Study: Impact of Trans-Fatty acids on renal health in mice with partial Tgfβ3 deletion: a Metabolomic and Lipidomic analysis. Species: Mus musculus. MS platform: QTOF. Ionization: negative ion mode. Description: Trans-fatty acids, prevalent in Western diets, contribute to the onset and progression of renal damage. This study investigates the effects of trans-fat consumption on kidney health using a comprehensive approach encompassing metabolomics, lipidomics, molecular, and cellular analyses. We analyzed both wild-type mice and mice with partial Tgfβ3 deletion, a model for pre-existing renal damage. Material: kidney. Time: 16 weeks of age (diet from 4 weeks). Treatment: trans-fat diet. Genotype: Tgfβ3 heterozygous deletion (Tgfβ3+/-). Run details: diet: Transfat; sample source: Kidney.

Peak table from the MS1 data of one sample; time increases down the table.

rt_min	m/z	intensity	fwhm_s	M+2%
31.74	188.947	1.5e3	33	-
31.74	188.933	1.2e3	29	-
31.75	180.903	2.4e3	7	-
31.75	128.974	1.3e3	102	-
31.75	421.841	1.1e3	99	-
31.75	524.976	8.8e2	41	-
31.79	143.939	1.2e3	12	-
31.79	670.028	8.8e2	15	-
31.80	151.895	1.2e3	55	-
31.82	180.913	1.5e3	9	-
31.82	295.989	9.5e2	24	-
31.82	336.858	9.0e2	7	-
31.85	398.884	1.2e3	62	-
31.85	433.875	9.2e2	7	-
31.87	131.996	9.2e2	19	-
31.89	119.932	1.5e3	94	-
31.89	376.926	1.0e3	19	-
31.89	233.930	9.2e2	32	-
31.94	219.967	1.1e3	10	-
32.00	371.900	1.0e3	121	-
32.07	365.889	9.4e2	19	-
32.07	229.917	8.6e2	19	-
32.09	642.960	9.2e2	26	-
32.10	439.889	1.2e3	131	-
32.14	734.825	1.2e3	50	-
32.14	250.145	1.1e3	93	-
32.15	520.909	2.6e3	43	-
32.15	188.943	1.4e3	7	-
32.15	196.921	1.3e3	54	-
32.15	724.870	1.2e3	32	-
32.19	89.025	1.0e3	43	-
32.22	656.883	1.6e3	39	-
32.22	650.865	1.1e3	64	-
32.22	336.859	9.8e2	22	-
32.24	452.922	2.6e3	42	-
32.25	462.879	1.8e3	112	-
32.29	666.839	1.5e3	46	-
32.29	188.947	1.5e3	8	-
32.29	461.881	9.4e2	61	-
32.29	746.783	9.2e2	30	-
32.30	194.924	3.1e3	55	-
32.30	598.852	1.5e3	64	-
32.30	188.933	1.4e3	8	-
32.30	670.836	9.0e2	40	-
32.30	276.961	8.7e2	52	-
32.32	406.855	1.0e3	25	-
32.32	534.861	9.5e2	26	-
32.34	968.004	3.4e3	1177	-
32.34	588.896	2.2e3	40	-
32.34	530.867	1.3e3	111	-
32.35	188.942	1.4e3	6	-
32.37	398.887	2.5e3	32	-
32.37	610.809	9.9e2	32	-
32.39	326.878	1.1e3	13	-
32.39	602.847	1.1e3	25	-
32.40	464.878	1.6e3	31	-
32.40	668.838	1.3e3	31	-
32.40	262.912	1.2e3	45	-
32.42	544.820	1.4e3	25	-
32.42	532.865	1.2e3	31	-
32.42	466.873	1.1e3	32	-
32.42	736.825	1.0e3	33	-
32.44	342.854	1.8e3	23	-
32.44	678.796	1.1e3	25	-
32.44	460.856	9.8e2	23	-
32.44	680.795	9.7e2	32	-
32.45	600.852	1.5e3	26	-
32.45	612.807	1.2e3	27	-
32.45	353.926	8.8e2	47	-
32.47	188.945	2.0e3	8	-
32.49	147.893	1.3e3	89	-
32.49	475.838	8.9e2	30	-
32.49	390.906	8.6e2	14	-
32.50	478.829	1.3e3	25	-
32.50	136.894	1.2e3	29	-
32.50	390.874	1.0e3	41	-
32.50	88.945	9.9e2	24	-
32.50	748.780	8.9e2	26	-
32.50	662.823	8.7e2	29	-
32.52	340.858	2.9e3	25	-
32.52	148.918	2.4e3	26	-
32.52	393.893	2.1e3	53	-
32.52	476.832	1.6e3	31	-
32.52	141.890	1.3e3	58	-
32.52	148.954	1.1e3	13	-
32.54	257.919	2.5e3	111	-
32.54	106.926	1.3e3	29	-
32.54	526.850	1.2e3	35	-
32.54	458.862	1.2e3	43	-
32.54	594.837	1.1e3	35	-
32.55	1023.976	2.4e3	804	-
32.55	325.906	2.2e3	103	-
32.55	542.822	1.2e3	31	-
32.57	337.863	1.8e3	24	-
32.57	171.947	9.0e2	27	-
32.59	338.864	2.8e3	22	-
32.59	336.861	2.5e3	13	-
32.59	339.862	1.2e3	25	-
32.60	322.886	2.9e3	33	-
32.60	472.834	1.9e3	14	84
32.62	302.927	1.1e3	25	-
32.62	258.982	9.4e2	33	-
32.62	408.844	8.6e2	27	-
32.64	471.837	1.2e3	23	-
32.64	540.822	1.2e3	34	-
32.64	1164.711	9.7e2	20	-
32.64	274.864	9.3e2	49	-
32.64	276.893	9.2e2	14	-
32.64	395.897	8.6e2	23	-
32.65	188.944	2.2e3	43	-
32.65	203.973	2.0e3	22	-
32.65	144.958	1.9e3	50	-
32.65	191.933	1.8e3	27	-
32.65	174.933	1.3e3	23	-
32.65	113.942	1.0e3	18	-
32.65	676.794	9.7e2	35	-
32.65	213.015	9.4e2	55	-
32.65	560.978	8.9e2	49	-
32.65	218.955	8.9e2	10	-
32.65	104.996	8.9e2	13	-
32.65	660.821	8.9e2	59	-
32.65	512.872	8.8e2	19	-
32.67	333.077	3.3e3	8	-
32.67	218.924	9.3e2	31	-
32.67	273.962	8.6e2	6	-
32.67	510.981	8.6e2	30	-
32.69	135.045	3.4e3	8	-
32.69	100.953	2.8e3	30	-
32.69	410.112	2.2e3	7	-
32.69	126.936	1.9e3	114	-
32.69	149.024	1.5e3	8	-
32.69	241.051	1.5e3	6	-
32.69	128.933	1.5e3	30	-
32.69	178.911	1.3e3	73	-
32.69	109.029	1.2e3	38	-
32.69	272.866	1.1e3	16	-
32.69	374.988	1.0e3	35	-
32.70	176.909	2.7e3	35	-
32.70	227.072	2.4e3	8	-
32.70	137.025	1.9e3	8	-
32.70	255.066	1.8e3	7	-
32.70	129.945	1.6e3	15	-
32.70	212.048	1.4e3	8	-
32.70	225.056	1.4e3	6	-
32.70	172.909	1.3e3	29	-
32.70	334.866	1.3e3	18	-
32.70	423.125	1.2e3	7	-
32.70	271.061	1.2e3	7	-
32.70	254.986	1.0e3	51	-
32.70	474.980	9.3e2	84	-
32.70	424.984	9.2e2	75	-
32.70	255.102	9.1e2	5	-
32.70	179.035	8.7e2	6	-
32.72	485.140	3.2e3	10	-
32.72	160.977	2.9e3	18	-
32.72	335.862	2.7e3	15	-
32.72	203.941	2.4e3	51	-
32.72	165.979	2.1e3	9	-
32.72	303.912	2.1e3	13	-
32.72	276.897	1.4e3	7	-
32.72	116.986	1.4e3	28	-
32.72	387.877	1.1e3	20	-
32.72	586.819	9.2e2	7	-
32.72	173.962	9.1e2	30	-
32.74	390.004	2.6e3	7	-
32.74	372.900	2.4e3	9	-
32.74	388.874	2.2e3	13	-
32.74	178.951	2.1e3	11	-
32.74	278.913	2.0e3	8	-
32.74	324.884	2.0e3	35	-
32.74	86.977	1.9e3	9	-
32.74	275.902	1.8e3	9	-
32.74	508.874	1.7e3	10	-
32.74	440.887	1.6e3	16	-
32.74	262.939	1.6e3	5	-
32.74	434.872	1.5e3	9	-
32.74	294.887	1.5e3	11	-
32.74	308.906	1.5e3	33	-
32.74	524.849	1.4e3	24	-
32.74	232.893	1.4e3	13	-
32.74	134.961	1.4e3	11	-
32.74	379.978	1.3e3	6	-
32.74	166.924	1.3e3	16	-
32.74	272.959	1.2e3	13	-
32.74	576.860	1.1e3	53	-
32.74	450.845	1.1e3	6	-
32.74	540.052	1.1e3	7	-
32.74	256.895	1.1e3	16	-
32.74	403.984	1.1e3	7	-
32.74	380.921	1.0e3	27	-
32.74	455.864	8.8e2	13	-
32.75	123.005	1.7e3	14	-
32.75	605.159	1.7e3	11	-
32.75	157.931	1.5e3	22	-
32.75	158.938	1.0e3	23	-
32.77	244.985	2.5e3	19	-
32.77	393.114	1.8e3	7	-
32.77	411.107	1.6e3	7	-
32.77	524.042	1.4e3	7	-
32.77	1049.934	9.8e2	393	-
32.77	128.974	9.6e2	19	-
32.77	562.968	9.6e2	25	-
32.77	246.937	9.5e2	9	-
32.77	162.932	8.9e2	11	-
32.79	456.006	2.4e3	5	-
32.79	466.036	2.3e3	8	-
32.79	148.956	2.1e3	9	-
32.79	135.911	1.8e3	7	-
32.79	378.980	1.8e3	24	-
32.79	174.878	1.6e3	11	-
32.79	262.859	1.4e3	13	-
32.79	178.954	1.4e3	9	-
32.79	469.987	1.3e3	4	-
32.79	437.815	1.1e3	5	-
32.79	480.016	1.1e3	6	-
32.79	128.997	1.1e3	12	-
32.79	543.148	1.0e3	8	-
32.79	478.974	1.0e3	46	-
32.79	131.996	1.0e3	35	-
32.79	213.916	8.9e2	6	-
32.79	116.898	8.8e2	7	-
32.80	128.878	3.4e3	12	-
32.80	338.872	3.0e3	16	-
32.80	307.856	2.9e3	16	-
32.80	339.200	2.8e3	14	-
32.80	191.947	2.6e3	12	-
32.80	206.973	2.4e3	10	-
32.80	217.862	1.9e3	14	-
32.80	162.982	1.8e3	15	-
32.80	68.996	1.7e3	12	-
32.80	938.933	1.7e3	13	-
32.80	122.931	1.4e3	16	-
32.80	458.001	1.4e3	11	-
32.80	472.968	1.4e3	20	-
32.80	422.972	1.2e3	15	-
32.80	170.870	1.2e3	20	-
32.80	137.900	1.2e3	15	-
32.80	1038.927	1.2e3	15	-
32.80	220.980	1.1e3	11	-
32.80	644.849	9.9e2	14	-
32.80	524.972	9.8e2	24	-
32.80	1065.991	9.7e2	10	-
32.80	445.976	9.5e2	5	-
32.80	293.986	9.1e2	23	-
32.82	164.928	3.2e3	15	-
32.82	166.994	3.0e3	15	-
32.82	328.984	2.8e3	16	-
32.82	373.953	2.8e3	7	-
32.82	93.910	2.6e3	14	-
32.82	162.839	2.4e3	7	-
32.82	160.842	2.4e3	9	-
32.82	420.841	2.3e3	14	-
32.82	788.944	2.1e3	10	-
32.82	218.868	2.0e3	13	-
32.82	838.940	2.0e3	11	-
32.82	888.937	1.9e3	11	-
32.82	173.871	1.9e3	10	-
32.82	129.867	1.8e3	6	-
32.82	738.948	1.8e3	10	-
32.82	688.951	1.7e3	10	-
32.82	406.860	1.6e3	17	-
32.82	294.988	1.4e3	10	-
32.82	988.930	1.4e3	13	-
32.82	172.868	1.3e3	11	-
32.82	588.958	1.3e3	9	-
32.82	129.879	1.3e3	17	-
32.82	264.964	1.2e3	10	-
32.82	990.944	1.2e3	12	-
32.82	740.960	1.2e3	15	-
32.82	443.830	1.1e3	16	-
32.82	225.898	1.1e3	10	-
32.82	372.975	1.1e3	20	-
32.82	309.860	1.1e3	6	-
32.82	130.888	1.1e3	13	-
32.82	263.870	1.1e3	7	-
32.82	264.999	1.0e3	10	-
32.82	854.968	1.0e3	33	-
32.82	582.878	1.0e3	49	-
32.82	1072.929	9.9e2	35	-
32.82	123.878	9.6e2	5	-
32.82	119.944	9.5e2	10	-
32.82	150.961	9.5e2	10	-
32.82	704.979	9.3e2	15	-
32.82	186.980	9.1e2	13	-
32.82	164.837	9.0e2	4	-
32.82	152.900	8.8e2	12	-
32.84	228.990	3.1e3	17	-
32.84	135.903	2.9e3	15	-
32.84	278.987	2.8e3	18	-
32.84	309.963	2.2e3	11	-
32.84	61.989	1.6e3	14	-
32.84	258.982	1.5e3	20	-
32.84	840.955	1.4e3	14	-
32.84	375.951	1.4e3	5	-
32.84	638.953	1.3e3	12	-
32.84	338.985	1.3e3	8	-
32.84	512.969	1.3e3	55	-
32.84	762.948	1.2e3	32	-
32.84	94.995	1.2e3	25	-
32.84	329.030	1.2e3	5	-
32.84	95.952	1.1e3	25	-
32.84	178.993	1.1e3	18	-
32.84	297.901	1.1e3	5	-
32.84	120.990	1.0e3	33	-
32.84	365.888	1.0e3	26	-
32.84	439.887	9.4e2	28	-
32.84	824.947	9.3e2	40	-
32.84	500.976	9.1e2	41	-
32.84	488.830	9.0e2	7	-
32.84	184.920	8.7e2	7	-
32.85	622.958	1.6e3	19	-
32.85	328.956	1.6e3	5	-
32.85	890.951	1.4e3	15	-
32.85	522.965	1.4e3	20	-
32.85	353.201	1.3e3	21	-
32.85	578.967	1.3e3	30	-
32.85	940.947	1.3e3	13	-
32.85	612.961	1.2e3	31	-
32.85	296.989	1.2e3	18	-
32.85	1115.988	1.0e3	56	-
32.85	94.981	1.0e3	13	-
32.85	804.971	9.2e2	33	-
32.85	304.983	9.0e2	35	-
32.87	129.976	2.3e3	13	-
32.87	172.991	2.2e3	15	-
32.87	672.954	1.8e3	17	-
32.87	572.961	1.4e3	19	-
32.87	98.939	1.4e3	20	-
32.87	344.979	1.4e3	18	-
32.87	562.964	1.2e3	29	-
32.87	790.957	1.2e3	16	-
32.87	545.969	1.1e3	41	-
32.87	163.926	1.0e3	18	-
32.87	306.916	1.0e3	8	-
32.87	640.968	1.0e3	7	-
32.87	712.953	1.0e3	39	-
32.87	1040.939	1.0e3	12	-
32.87	954.961	9.7e2	48	-
32.87	778.953	9.3e2	23	-
32.87	728.957	8.7e2	36	-
32.87	862.939	8.6e2	7	-
32.87	674.962	8.6e2	34	-
32.89	384.935	2.8e3	29	-
32.89	208.984	1.9e3	22	-
32.89	542.966	1.5e3	70	-
32.89	116.928	1.2e3	17	-
32.89	690.964	1.1e3	14	-
32.89	628.964	1.0e3	33	-
32.89	592.964	1.0e3	85	-
32.89	678.960	9.6e2	24	-
32.89	874.946	8.9e2	22	-
32.90	588.896	2.1e3	26	-
32.90	662.955	1.2e3	33	-
32.90	904.964	9.9e2	43	-
32.90	724.869	9.5e2	23	-
32.90	495.972	9.2e2	16	-
32.90	754.975	8.9e2	25	-
32.92	520.909	2.1e3	30	-
32.92	170.988	1.6e3	27	-
32.92	656.883	1.2e3	32	-
32.92	181.992	1.1e3	32	-
32.92	393.172	1.1e3	21	-
32.92	796.961	9.6e2	15	-
32.92	812.944	9.1e2	40	-
32.94	666.838	1.2e3	38	-
32.94	528.972	1.0e3	40	-
32.94	144.923	8.7e2	9	-
32.95	452.922	2.5e3	24	-
32.95	598.852	1.2e3	37	-
32.95	104.954	1.2e3	16	-
32.95	143.940	1.1e3	10	-
32.97	135.911	1.7e3	5	-
32.97	800.955	1.5e3	66	-
32.97	610.975	9.5e2	14	-
32.99	406.856	1.0e3	10	-
32.99	339.865	8.8e2	7	-
33.00	194.924	3.2e3	39	-
33.00	532.866	1.3e3	33	-
33.00	734.825	9.4e2	14	-
33.04	148.918	2.6e3	36	-
33.04	336.861	1.3e3	17	-
33.04	600.853	1.3e3	27	-
33.05	398.886	2.4e3	31	-
33.05	668.839	1.3e3	27	-
33.07	612.807	1.3e3	30	-
33.07	250.145	1.1e3	35	-
33.09	466.875	1.2e3	29	-
33.09	736.825	9.4e2	27	-
33.10	464.878	1.6e3	32	-
33.10	148.938	1.3e3	23	-
33.10	478.830	1.2e3	32	-
33.10	746.781	8.6e2	33	-
33.12	214.912	1.5e3	28	-
33.12	542.822	1.3e3	34	-
33.12	120.897	1.0e3	26	-
33.12	113.942	9.0e2	18	-
33.12	534.861	8.8e2	26	-
33.14	546.817	1.0e3	29	-
33.15	106.927	1.6e3	36	-
33.15	680.795	1.2e3	34	-
